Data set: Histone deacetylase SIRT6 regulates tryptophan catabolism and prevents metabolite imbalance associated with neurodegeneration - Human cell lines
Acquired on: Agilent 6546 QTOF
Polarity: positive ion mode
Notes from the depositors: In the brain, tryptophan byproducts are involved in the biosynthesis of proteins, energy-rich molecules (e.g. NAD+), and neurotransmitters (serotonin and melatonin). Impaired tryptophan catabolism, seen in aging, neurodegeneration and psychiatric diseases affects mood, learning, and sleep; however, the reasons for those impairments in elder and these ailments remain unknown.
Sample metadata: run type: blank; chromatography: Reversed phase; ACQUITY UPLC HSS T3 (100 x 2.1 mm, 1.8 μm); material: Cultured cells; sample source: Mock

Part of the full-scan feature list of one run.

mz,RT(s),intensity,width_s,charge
863.419,1070,3.0e4,10,1
223.996,1070,2.7e4,11,-
213.941,1070,1.5e4,10,-
837.403,1070,1.1e4,9,1
472.244,1070,1.1e4,9,-
446.225,1070,9.9e3,9,2
315.929,1070,9.4e3,9,-
891.445,1070,8.9e3,8,-
889.435,1070,8.0e3,10,-
432.213,1072,3.6e4,11,2
938.456,1072,3.2e4,28,2
444.255,1072,2.3e4,11,2
433.213,1072,1.9e4,13,2
472.215,1072,1.6e4,8,-
174.956,1072,1.5e4,13,-
176.952,1072,1.2e4,11,-
441.814,1072,1.2e4,5,-
473.213,1072,1.2e4,6,-
359.876,1072,1.1e4,6,-
225.990,1072,1.0e4,13,-
361.872,1072,1.0e4,5,-
243.884,1072,9.2e3,13,-
421.725,1072,9.2e3,10,-
395.219,1072,7.8e3,6,-
74.032,1073,5.1e4,10,-
202.996,1073,5.0e4,9,-
423.742,1073,4.8e4,11,2
114.016,1073,4.8e4,10,-
74.530,1073,4.7e4,10,-
295.881,1073,4.5e4,8,-
93.005,1073,4.4e4,11,-
126.967,1073,4.3e4,10,-
147.952,1073,4.0e4,9,-
53.018,1073,3.9e4,10,-
144.957,1073,3.9e4,9,-
336.907,1073,3.6e4,8,-
99.512,1073,3.1e4,9,-
228.007,1073,3.0e4,9,-
70.494,1073,2.6e4,10,-
94.045,1073,2.5e4,9,-
115.964,1073,2.3e4,10,-
424.741,1073,2.2e4,13,2
72.990,1073,2.2e4,21,-
97.953,1073,2.1e4,10,-
257.939,1073,2.0e4,5,-
304.920,1073,2.0e4,6,-
204.991,1073,1.9e4,9,-
169.045,1073,1.9e4,6,-
306.916,1073,1.8e4,5,-
829.863,1073,1.7e4,9,2
82.537,1073,1.6e4,8,-
263.894,1073,1.5e4,5,-
85.941,1073,1.5e4,8,-
413.820,1073,1.5e4,5,-
128.962,1073,1.4e4,9,-
265.890,1073,1.4e4,5,-
408.719,1073,1.3e4,10,2
297.879,1073,1.3e4,5,-
866.882,1073,1.3e4,9,2
852.866,1073,1.3e4,8,2
411.824,1073,1.2e4,5,-
83.996,1073,1.2e4,9,-
445.221,1073,1.2e4,10,-
259.935,1073,1.2e4,5,-
229.011,1073,1.2e4,8,-
127.975,1073,1.1e4,6,-
203.991,1073,1.1e4,6,-
114.956,1073,1.1e4,5,-
100.510,1073,1.1e4,8,-
161.969,1073,1.0e4,5,-
422.732,1073,9.2e3,6,-
784.928,1073,8.9e3,16,2
84.945,1073,8.7e3,5,-
654.617,1073,8.3e3,5,-
553.578,1073,8.1e3,6,3
952.463,1074,3.1e4,14,2
71.492,1074,3.0e4,10,-
843.879,1074,2.3e4,9,2
139.987,1074,2.2e4,10,-
103.962,1074,1.9e4,11,-
113.518,1074,1.7e4,9,-
78.999,1074,1.4e4,9,-
117.959,1074,1.2e4,6,-
94.004,1074,1.2e4,41,-
128.957,1074,1.1e4,9,-
141.983,1074,1.1e4,6,-
798.945,1074,9.6e3,25,2
288.892,1075,4.1e4,8,-
273.916,1075,2.9e4,6,-
290.887,1075,1.7e4,5,-
329.918,1075,1.5e4,5,-
275.912,1075,1.2e4,6,-
635.310,1075,9.6e3,13,3
562.921,1075,9.5e3,6,3
538.945,1075,9.2e3,8,-
155.486,1075,8.3e3,5,-
534.938,1077,2.5e4,14,3
256.915,1077,1.9e4,18,-
423.228,1077,1.5e4,10,-
199.998,1077,1.5e4,9,-
